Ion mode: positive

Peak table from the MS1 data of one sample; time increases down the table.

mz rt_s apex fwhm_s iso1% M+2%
107.956 1103 8.1e0 6 - -
100.930 1103 6.1e0 5 - -
304.896 1104 1.2e1 4 - -
110.021 1104 1.2e1 6 - -
139.034 1104 3.0e0 4 - -
235.882 1104 1.1e1 9 - -
102.016 1104 9.1e0 3 - -
294.850 1104 4.1e0 3 - -
259.893 1105 1.5e1 4 - -
193.927 1105 1.4e1 6 - -
470.821 1105 5.1e0 5 - -
169.980 1106 6.1e0 3 - -
107.951 1106 9.4e0 3 - -
115.966 1107 1.7e1 4 - -
100.937 1107 7.2e0 4 - -
132.974 1107 3.0e0 3 - -
140.959 1107 7.1e0 4 - -
117.939 1108 2.8e1 9 - -
145.932 1108 2.8e1 5 - -
151.956 1108 9.1e0 4 - -
124.957 1108 5.4e0 6 - -
185.993 1108 5.1e0 4 - -
135.947 1109 1.2e1 5 - -
163.945 1109 1.2e1 5 - -
100.933 1109 1.1e1 4 - -
176.987 1109 3.0e0 4 - -
116.975 1109 3.0e0 4 - -
111.023 1109 1.1e1 3 - -
241.891 1110 1.1e1 4 - -
183.983 1110 5.1e0 4 - -
111.974 1111 2.0e1 3 - -
498.718 1111 2.0e0 3 - -
100.514 1111 5.1e0 5 - -
103.956 1112 4.1e0 7 - -
453.796 1112 1.0e1 4 - -
412.761 1112 4.1e0 5 - -
111.026 1113 1.1e1 5 - -
195.923 1113 6.1e0 2 - -
363.799 1113 1.5e1 8 - -
193.925 1114 1.1e1 4 - -
129.954 1114 7.1e0 5 - -
277.891 1114 4.1e0 3 - -
135.950 1115 1.8e1 3 - -
126.975 1115 1.0e1 8 - -
305.908 1115 5.1e0 5 - -
100.509 1115 5.1e0 4 - -
102.015 1115 4.1e0 5 - -
114.972 1115 2.3e1 5 - -
100.942 1115 1.3e1 4 - -
291.868 1115 1.0e1 5 - -
184.992 1115 7.1e0 4 - -
149.962 1115 4.1e0 3 - -
125.969 1115 3.0e0 4 - -
114.976 1116 1.6e1 4 - -
156.982 1116 7.1e0 3 - -
287.890 1116 9.1e0 7 - -
235.875 1117 1.1e1 11 - -
106.990 1117 4.1e0 4 - -
112.962 1117 1.4e1 7 - -
107.951 1118 8.1e0 4 - -
159.971 1119 2.5e1 6 - -
131.969 1119 5.1e0 8 - -
102.093 1119 5.1e0 4 - -
116.945 1120 5.5e0 3 - -
258.891 1120 3.0e1 6 - -
128.035 1120 4.1e0 4 - -
100.933 1121 1.3e1 3 - -
246.872 1121 2.1e1 5 - -
114.967 1122 1.7e1 5 - -
107.955 1122 1.5e1 13 - -
143.962 1123 3.4e1 4 - -
114.970 1123 1.4e1 7 - -
242.893 1123 3.0e0 6 - -
163.947 1124 1.8e1 5 - -
131.934 1124 4.1e0 5 - -
139.969 1125 2.4e1 15 - -
155.973 1125 2.0e0 4 - -
142.964 1125 2.7e1 5 - -
100.931 1125 1.0e1 8 - -
217.865 1125 4.1e0 7 - -
263.874 1126 1.4e1 3 - -
131.933 1126 5.1e0 4 - -
124.963 1127 4.1e0 5 - -
129.945 1127 4.1e0 3 - -
128.031 1127 4.1e0 10 - -
131.981 1128 4.1e0 4 - -
186.961 1128 3.3e1 36 - -
163.943 1128 1.9e1 6 - -
156.966 1129 6.9e0 4 - -
241.897 1129 6.1e0 4 - -
102.095 1129 4.1e0 6 - -
145.931 1130 3.0e1 12 - -
146.947 1130 1.8e1 8 - -
184.991 1131 9.1e0 6 - -
223.077 1131 4.1e0 6 - -
263.875 1132 2.0e1 3 - -
408.799 1133 1.4e1 4 - -
149.954 1133 4.6e0 3 - -
142.826 1133 3.0e0 4 - -
114.968 1133 1.3e1 4 - -
245.883 1133 3.0e0 4 - -
112.956 1134 9.2e0 4 - -
187.974 1134 4.1e0 4 - -
100.936 1135 1.4e1 6 - -
101.968 1135 5.1e0 3 - -
129.042 1135 2.0e0 5 - -
106.995 1137 4.1e0 4 - -
154.968 1138 8.1e0 5 - -
137.960 1138 3.0e0 4 - -
280.889 1138 2.0e0 4 - -
234.860 1138 2.0e0 4 - -
117.938 1139 3.0e1 27 - -
114.956 1139 1.1e1 4 - -
139.967 1140 2.0e1 13 - -
179.065 1140 4.1e0 2 - -
108.963 1140 4.1e0 5 - -
118.947 1141 3.7e1 19 - -
135.947 1141 2.9e1 9 - -
116.949 1141 6.1e0 4 - -
105.962 1141 6.0e0 4 - -
186.966 1142 2.7e1 4 - -
146.943 1142 1.7e1 3 - -
137.970 1142 6.1e0 4 - -
128.035 1142 3.0e0 6 - -
143.968 1142 2.5e1 6 - -
147.934 1142 4.1e0 4 - -
102.015 1142 2.0e0 5 - -
140.998 1143 7.1e0 5 - -
258.896 1144 1.6e1 4 - -
140.958 1145 5.3e0 5 - -
102.094 1145 4.1e0 3 - -
107.953 1145 1.9e1 4 - -
102.017 1146 5.1e0 5 - -
163.941 1147 2.0e1 14 - -
258.887 1147 1.5e1 4 - -
153.954 1147 2.0e0 6 - -
512.813 1148 3.0e0 2 - -
135.950 1148 3.6e1 9 - -
112.955 1148 8.1e0 7 - -
297.892 1148 2.0e0 5 - -
262.855 1149 9.4e0 6 - -
182.973 1149 1.2e1 5 - -
154.967 1149 1.1e1 5 - -
100.931 1149 9.6e0 8 - -
114.967 1150 1.2e1 3 - -
258.891 1150 1.5e1 3 - -
246.860 1150 1.3e1 5 - -
108.957 1151 3.0e0 3 - -
139.970 1152 2.6e1 6 - -
100.935 1152 1.0e1 8 - -
111.039 1152 3.0e0 6 - -
409.788 1152 2.0e0 6 - -
128.953 1152 3.8e1 17 - -
195.916 1153 5.1e0 5 - -
291.887 1154 2.0e0 5 - -
274.864 1154 2.0e0 3 - -
154.959 1155 4.1e0 4 - -
116.949 1156 4.5e0 3 - -
143.962 1156 2.6e1 4 - -
118.945 1157 3.0e1 6 - -
145.938 1157 3.6e1 7 - -
114.971 1157 9.1e0 8 - -
139.964 1158 1.2e1 5 - -
101.964 1158 4.1e0 4 - -
100.932 1159 5.1e0 5 - -
102.008 1159 2.0e0 4 - -
125.974 1160 5.1e0 3 - -
117.935 1161 3.1e1 7 - -
102.094 1161 5.1e0 4 - -
184.986 1162 3.2e0 4 - -
135.950 1162 2.5e1 11 - -
118.948 1163 3.4e1 6 - -
128.954 1163 3.1e1 9 - -
453.815 1163 4.1e0 4 - -
145.931 1164 3.0e1 6 - -
155.017 1165 6.1e0 4 - -
158.002 1166 8.1e0 3 - -
